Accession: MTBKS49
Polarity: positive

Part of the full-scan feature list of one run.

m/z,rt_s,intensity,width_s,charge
231.974,290,3.5e2,8,-
339.070,290,2.5e2,3,-
440.027,290,2.5e2,5,1
498.250,291,4.5e3,3,1
500.267,291,4.5e2,3,-
177.054,292,2.0e2,4,-
182.187,294,6.8e2,3,-
207.058,294,1.4e3,4,-
737.086,294,1.2e3,3,1
363.067,294,2.1e2,2,-
397.003,295,1.1e3,3,1
436.016,295,2.0e2,3,1
350.112,296,1.2e3,3,1
574.034,296,6.3e2,4,1
178.031,296,1.0e3,3,-
114.034,296,8.0e2,3,1
279.960,296,4.1e2,3,-
160.042,296,3.4e2,3,-
205.991,296,2.7e2,3,-
1060.419,300,6.2e2,3,1
736.311,300,2.8e2,3,1
573.270,300,2.5e2,4,-
479.118,304,2.7e2,3,1
474.040,304,2.6e2,3,-
747.328,314,2.2e2,4,1
575.178,322,2.7e2,4,1
898.367,323,4.5e2,4,1
722.293,331,2.1e3,3,1
530.250,331,5.1e2,4,1
720.280,332,2.3e2,4,1
117.961,332,1.9e2,427,-
202.124,338,6.2e2,3,1
603.282,340,7.0e2,4,1
665.286,341,3.9e2,3,1
369.116,342,3.1e2,3,1
192.050,349,2.6e2,3,-
758.294,352,6.5e2,5,1
774.270,352,4.0e2,5,1
1493.603,352,2.5e2,3,1
1527.535,352,2.4e2,3,1
739.019,352,2.3e2,3,-
736.274,353,1.6e4,2,-
737.297,353,1.4e4,2,1
544.262,353,3.5e3,4,1
734.294,353,1.7e3,4,1
739.320,353,1.2e3,4,1
530.250,353,1.2e3,5,1
764.264,353,9.9e2,3,2
396.608,353,9.9e2,5,2
1471.623,353,8.5e2,3,1
193.047,353,7.6e2,5,1
397.608,353,5.4e2,5,2
768.302,353,5.1e2,4,1
207.064,353,3.3e2,5,1
736.954,353,3.3e2,3,-
763.260,353,3.0e2,3,2
368.651,353,2.8e2,4,2
752.303,353,2.7e2,5,1
784.295,353,2.6e2,5,1
395.608,353,2.2e2,5,2
750.286,353,4.6e2,5,1
706.297,354,3.3e3,4,1
635.273,355,2.3e2,3,1
355.117,358,3.3e2,3,-
325.106,358,3.1e2,4,1
750.327,374,9.9e2,4,1
342.263,374,2.2e2,4,-
543.208,375,2.2e2,3,-
720.316,376,4.0e2,4,1
690.305,379,1.5e3,3,1
397.041,379,2.4e2,3,-
514.255,379,2.1e2,4,-
631.278,380,4.1e2,3,1
545.226,384,5.1e2,4,1
674.311,405,5.2e2,4,1
674.315,406,4.1e2,5,1
115.964,411,3.9e2,463,-
273.074,413,4.0e2,4,1
201.048,424,2.8e2,5,1
163.038,425,3.8e2,4,1
220.169,448,4.9e2,5,-
277.240,448,2.7e2,5,-
221.175,448,2.4e2,4,-
220.083,451,2.8e2,5,1
477.230,492,2.0e3,11,1
234.097,499,7.3e2,10,1
220.170,515,2.3e2,11,-
481.669,546,4.0e2,24,2
288.289,556,4.1e2,22,1
316.285,569,2.4e2,17,1
464.675,583,2.4e2,27,2
622.281,583,3.2e2,28,-
621.276,585,4.0e2,28,-
318.300,595,3.1e2,28,1
476.278,625,2.7e2,24,1
518.326,627,5.7e2,21,1
456.676,658,4.4e2,33,1
457.179,659,2.7e2,33,-
100.508,661,5.1e2,551,-
520.342,674,4.5e2,20,-
478.295,682,2.0e2,34,-
454.293,711,2.2e2,31,-
496.340,714,1.0e3,31,-
497.344,716,3.1e2,30,1
112.016,722,2.5e2,18,-
335.255,738,1.1e3,37,-
242.956,738,2.4e2,37,-
503.170,738,5.4e2,37,1
447.249,739,5.8e2,37,-
336.260,739,3.0e2,36,-
505.168,741,2.5e2,37,-
149.023,744,2.7e2,28,-
639.283,744,2.0e2,25,-
111.018,748,4.2e2,39,-
429.239,764,3.5e2,38,1
655.279,797,3.5e2,31,-
673.289,801,2.1e2,31,-
657.293,805,4.3e2,36,-
656.285,807,2.7e2,38,-
639.283,810,6.2e2,41,1
607.258,816,4.6e2,17,1
671.294,838,2.3e2,21,-
279.231,841,4.6e2,15,-
505.187,849,4.7e2,39,-
600.418,851,6.2e2,9,1
633.417,851,5.1e2,13,1
617.421,852,4.6e2,13,1
599.413,852,5.7e2,13,-
616.414,852,4.0e2,13,-
615.407,852,3.2e2,14,-
507.184,852,2.2e2,39,1
431.255,854,7.0e2,56,-
337.270,855,1.4e3,56,-
449.266,857,5.8e2,56,-
338.277,857,4.5e2,55,-
263.237,858,2.4e2,29,-
778.542,859,2.9e2,36,-
897.532,859,3.3e2,52,-
655.279,862,6.3e2,12,1
653.265,864,4.2e2,12,1
432.260,867,2.0e2,55,-
637.269,871,6.7e2,11,1
256.263,873,2.6e2,13,1
617.422,874,3.3e2,11,-
599.413,875,2.8e2,14,-
615.411,876,2.2e2,20,-
600.418,878,2.4e2,11,-
616.415,879,2.5e2,17,-
262.726,881,1.1e3,10,-
263.740,881,6.8e2,9,-
262.952,881,6.7e2,9,-
263.631,881,3.7e2,10,-
264.263,882,4.8e2,12,-
262.227,882,2.4e3,9,-
262.638,882,7.0e2,10,-
263.083,882,5.8e2,9,3
264.080,882,4.9e2,10,3
263.251,883,2.0e3,13,-
222.183,883,2.2e2,12,1
277.243,884,3.3e2,11,-
743.444,884,2.5e2,10,-
220.166,884,9.7e2,12,-
221.175,884,4.7e2,11,-
261.244,884,4.2e2,11,-
292.229,884,2.0e2,12,-
283.284,891,2.8e2,9,1
282.277,892,1.0e3,19,1
487.224,893,2.2e2,20,-
471.249,894,7.2e2,41,1
609.274,895,8.2e2,9,1
263.239,896,2.3e2,7,1
677.203,898,2.8e2,11,1
659.238,898,2.8e2,13,-
643.262,899,6.2e2,14,1
1069.537,899,2.5e2,10,1
1263.528,900,6.5e2,9,1
620.820,900,4.6e2,5,-
623.281,900,7.8e3,10,-
669.262,900,1.4e3,10,1
637.272,900,1.2e3,10,1
654.273,900,8.2e2,10,-
703.269,900,5.2e2,10,1
689.287,900,3.6e2,11,1
708.274,900,2.1e2,10,1
1241.530,901,1.4e4,8,1
622.254,901,1.3e4,9,-
622.863,901,7.3e3,8,1
621.861,901,6.9e3,8,-
624.070,901,4.1e3,7,2
623.038,901,3.3e3,6,-
623.563,901,2.9e3,7,-
624.274,901,2.1e3,10,1
671.276,901,1.2e3,10,1
687.273,901,1.0e3,9,1
655.281,901,9.1e2,10,1
694.296,901,3.1e2,11,1
619.258,901,2.7e2,10,-
1861.819,901,2.2e2,8,1
621.221,901,1.3e4,7,-
624.782,901,6.6e2,8,-
719.264,901,2.2e2,11,-
621.998,902,8.1e3,8,-
653.267,902,1.7e3,10,-
1257.540,902,6.1e2,9,1
635.259,902,4.0e2,12,-
639.286,902,3.7e2,12,1
651.255,902,2.1e2,11,-
636.265,902,4.7e2,11,-
626.077,902,2.1e2,9,-
625.780,903,2.9e2,8,2
652.263,903,2.5e2,11,-
701.270,903,2.0e2,10,1
620.263,903,3.3e3,13,-
621.007,904,4.2e2,3,-
1240.538,904,3.8e2,11,-
685.260,904,3.2e2,11,1
111.018,905,3.4e2,14,-
611.470,907,3.7e2,10,1
975.572,907,3.3e2,10,1
583.437,908,1.1e3,7,1
745.494,908,4.2e2,7,1
785.486,908,1.3e3,6,1
801.465,908,4.0e2,4,1
780.533,909,2.0e2,6,1
829.515,911,2.6e2,7,1
641.303,911,2.4e2,4,1
669.294,913,9.5e2,7,1
589.246,913,2.1e3,8,1
581.422,915,3.5e2,7,1
627.285,915,2.2e2,9,1
599.427,915,2.1e2,10,1
642.280,915,2.0e2,9,-
783.472,916,5.8e2,7,1
625.271,916,4.2e2,9,1
591.257,916,3.7e2,10,-
778.532,916,2.4e2,11,-
593.256,916,9.9e3,5,-
594.281,916,6.7e3,8,1
657.267,916,3.7e2,7,-
627.282,916,2.4e2,6,-
592.269,917,2.0e3,9,-
595.504,917,2.5e2,5,-
609.277,917,2.2e2,9,-
659.274,917,2.2e2,9,-
659.298,920,2.6e2,4,-
785.488,922,7.0e2,7,1
583.438,923,5.7e2,8,1
271.273,927,3.2e2,8,-
768.564,931,3.2e2,31,1
773.521,932,5.7e2,30,1
633.418,933,2.2e2,7,-
589.487,934,2.6e2,31,-
653.264,934,2.5e2,7,1
617.426,934,4.4e2,7,1
600.420,934,2.5e2,7,1
571.475,935,2.1e2,32,1
599.415,935,2.1e2,7,-
794.583,937,5.8e2,13,1
815.514,937,2.9e2,13,1
799.539,937,9.4e2,12,1
615.501,938,6.5e2,12,1
668.288,940,3.3e2,6,-
669.295,941,1.2e3,6,1
293.245,946,8.9e2,6,1
785.489,946,2.7e2,11,-
787.499,946,2.6e2,6,1
585.454,946,2.1e2,6,1
829.510,950,2.4e2,7,1
716.572,952,3.5e2,8,-
639.286,953,4.1e2,6,1
147.932,955,3.2e2,70,-
284.293,955,8.0e2,7,1
773.526,955,3.2e2,7,1
829.496,955,2.6e2,6,1
813.519,956,8.4e2,5,1
637.272,956,2.8e2,5,1
611.471,956,1.0e3,6,1
617.424,957,2.9e2,5,1
600.422,958,2.3e2,5,-
623.287,958,3.7e3,6,1
181.122,958,2.5e2,5,-
645.277,959,2.1e2,6,1
591.502,959,3.4e2,11,1
937.596,960,5.6e2,14,1
932.640,960,4.0e2,12,1
310.308,960,9.6e2,7,1
622.283,960,8.1e2,10,-
811.503,962,3.0e2,6,1
609.455,962,2.2e2,5,1
149.932,964,3.0e2,73,-
711.383,968,2.4e2,5,1
101.070,973,5.1e2,60,-
695.387,973,2.0e2,4,1
367.336,974,3.7e2,6,1
716.574,974,2.7e2,4,1
629.285,975,4.1e2,7,1
1235.571,976,2.0e2,5,1
645.260,977,2.7e2,9,-
609.872,977,5.2e3,5,-
608.188,977,3.3e3,4,-
612.268,977,2.6e3,4,-
610.355,977,1.4e3,5,-
612.759,977,5.4e2,5,1
607.865,978,1.0e4,5,-
609.557,978,8.2e3,6,2
610.266,978,4.2e3,5,2
612.060,978,8.2e2,5,-
658.301,978,2.3e2,8,-
696.302,978,2.1e2,8,1
680.316,978,2.0e2,5,1
683.287,978,2.0e2,8,-
609.288,978,1.1e4,5,-
608.849,978,1.0e4,4,-
1213.584,978,7.7e3,6,1
606.284,978,6.1e3,7,-
673.294,978,9.1e2,7,1
646.300,978,3.1e2,6,1
712.302,978,2.6e2,7,-
664.322,978,2.2e2,6,-
678.297,978,2.0e2,7,1
639.287,979,3.3e3,7,1
671.281,979,4.7e2,9,1
667.288,979,3.9e2,7,1
648.327,979,2.8e2,6,1
665.320,979,2.3e2,6,-
655.283,979,2.0e3,8,1
622.288,979,8.7e2,7,-
638.286,979,6.3e2,7,-
689.291,979,4.9e2,7,1
1257.577,979,2.8e2,6,1
694.297,979,2.7e2,8,-
696.307,979,2.2e2,6,-
651.287,980,3.1e3,8,1
623.294,980,1.4e3,8,1
621.282,980,7.5e2,9,-
657.298,980,6.7e2,7,-
701.290,980,2.8e2,8,1
695.290,980,2.4e2,8,-
705.285,980,2.1e2,8,1
608.011,981,8.4e3,8,-
637.277,981,3.7e2,9,-
585.455,982,1.1e3,4,1
605.280,982,8.8e2,9,-
931.550,982,4.7e2,6,1
926.593,983,5.8e2,5,1
788.617,983,2.3e2,6,1
744.590,986,2.2e2,7,1
700.566,987,2.0e2,6,1
656.538,991,2.0e2,6,1
579.266,991,2.4e2,4,1
612.510,992,2.1e2,6,-
345.247,995,3.2e2,7,1
391.282,1000,1.8e3,4,1
149.024,1000,3.3e2,5,1
371.316,1001,6.2e2,5,1
738.488,1016,2.2e2,2,-
764.538,1017,2.2e3,8,1
769.497,1017,5.0e2,8,1
785.471,1017,3.0e2,8,1
585.452,1018,4.8e3,6,1
855.413,1018,3.8e2,6,-
335.259,1018,5.8e2,5,1
307.227,1018,5.4e2,5,1
567.447,1018,4.8e2,5,1
792.570,1018,3.5e2,5,1
790.557,1018,3.2e2,4,1
853.414,1019,3.6e2,6,1
338.336,1020,2.2e3,5,-
339.345,1020,8.4e2,5,-
738.488,1022,2.3e2,4,1
606.291,1024,3.0e2,8,-
101.069,1029,6.3e2,76,-
575.617,1029,2.7e2,3,1
557.608,1030,3.6e2,3,1
613.489,1030,8.4e2,12,1
959.585,1030,2.0e2,10,1
954.627,1031,6.9e2,12,1
409.386,1031,2.2e2,3,1
147.933,1038,3.6e2,48,-
663.461,1042,2.0e2,7,1
766.554,1046,9.8e2,4,1
587.472,1046,9.3e2,4,1
792.571,1049,1.5e3,5,1
613.487,1050,2.2e3,4,1
797.529,1050,2.4e2,4,1
881.442,1050,2.3e2,3,1
595.478,1050,2.1e2,3,1
335.260,1050,5.1e2,4,1
149.932,1052,3.2e2,49,-
102.128,1056,4.3e2,5,1
429.375,1063,3.0e2,5,1
754.548,1068,1.3e3,2,1
893.492,1068,3.6e2,2,-
940.614,1068,2.2e2,3,-
959.573,1069,4.2e3,2,1
976.558,1069,9.6e2,2,-
780.560,1069,8.4e2,3,1
732.569,1069,8.2e2,2,1
186.982,1069,7.8e2,3,1
758.574,1069,5.8e2,2,-
